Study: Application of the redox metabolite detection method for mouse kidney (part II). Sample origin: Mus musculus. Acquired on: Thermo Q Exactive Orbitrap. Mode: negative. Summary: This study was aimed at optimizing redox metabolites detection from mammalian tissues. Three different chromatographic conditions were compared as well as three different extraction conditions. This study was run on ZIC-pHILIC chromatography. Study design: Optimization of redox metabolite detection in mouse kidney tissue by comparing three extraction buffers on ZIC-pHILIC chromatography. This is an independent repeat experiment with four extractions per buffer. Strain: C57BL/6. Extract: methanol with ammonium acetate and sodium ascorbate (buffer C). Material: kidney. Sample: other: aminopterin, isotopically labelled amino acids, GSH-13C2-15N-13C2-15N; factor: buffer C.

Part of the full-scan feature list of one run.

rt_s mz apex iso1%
662 282.020 1.1e6 -
664 393.010 9.8e5 -
664 84.009 7.9e5 -
665 482.103 1.6e6 -
669 356.099 7.0e6 16
670 362.051 1.3e7 11
670 180.522 1.1e6 -
672 118.999 1.0e6 -
674 309.507 1.2e6 5
675 742.072 1.8e6 26
677 184.986 1.7e6 4
677 259.022 1.6e6 -
679 425.081 1.4e7 15
679 118.999 1.4e6 -
681 275.089 5.0e6 10
684 241.060 1.4e7 7
685 168.981 2.4e6 3
685 146.046 1.2e6 -
685 129.019 8.4e5 -
690 88.988 5.6e6 -
690 309.088 2.0e6 10
690 190.036 9.5e5 8
696 165.041 2.0e6 -
698 209.030 2.1e6 -
701 88.988 2.4e7 2
701 254.982 1.8e6 5
701 210.972 1.5e6 2
701 200.965 1.3e6 5
701 166.975 9.8e5 -
701 220.940 8.6e5 3
702 288.950 2.0e6 -
707 204.999 1.0e6 7
709 96.960 4.9e6 -
709 611.148 2.2e6 25
709 305.069 9.0e5 28
711 129.019 1.0e6 -
714 194.928 1.4e6 -
714 216.910 9.7e5 -
714 313.004 8.3e5 -
720 191.020 1.3e7 6
720 94.981 5.2e6 -
725 175.025 2.2e7 7
725 157.014 3.0e6 7
725 205.035 1.6e6 8
725 100.986 7.8e5 -
727 143.108 7.8e5 -
731 129.019 1.6e6 -
740 173.009 2.6e6 7
762 116.983 9.1e5 -
762 96.970 8.5e5 -
764 129.019 2.3e6 -
766 579.028 4.2e6 16
777 94.981 5.0e6 -
777 189.004 1.2e6 7
781 116.929 8.8e5 -
792 116.929 8.4e5 -
812 116.929 1.2e6 -
832 94.981 4.9e6 -
832 172.958 1.9e6 -
832 116.929 1.5e6 -
845 145.098 1.6e6 6
855 100.986 8.4e5 -
864 117.929 1.0e6 -
875 175.025 2.1e6 10
878 143.108 8.0e5 -
881 100.986 8.7e5 -
884 173.104 4.2e6 7
890 194.906 6.7e6 -
894 272.883 1.1e6 -
903 116.929 9.3e6 -
908 195.906 1.1e6 -
915 143.108 7.9e5 -
915 100.986 7.7e5 -
925 117.929 9.6e5 -
928 116.929 8.4e6 -
934 117.929 9.7e5 -
939 143.108 7.8e5 -
957 175.025 2.2e6 -
957 143.108 8.1e5 -
961 100.986 8.6e5 -
972 175.025 3.5e6 7
972 143.108 7.6e5 -
973 117.929 8.7e5 -
975 84.009 8.3e5 -
988 175.025 1.4e6 -
990 100.986 7.9e5 -
999 143.108 8.0e5 -
1003 116.929 6.6e6 -
1009 100.986 8.1e5 -
1029 94.981 4.0e6 -
1029 100.986 8.5e5 -
1033 116.929 6.4e6 -
1038 143.108 7.6e5 -
1045 84.009 8.1e5 6
1051 100.986 7.9e5 -
1083 116.929 5.1e6 -
1083 94.981 3.6e6 -
1083 94.993 7.9e5 -
1089 100.986 8.5e5 -
1096 94.981 3.6e6 -
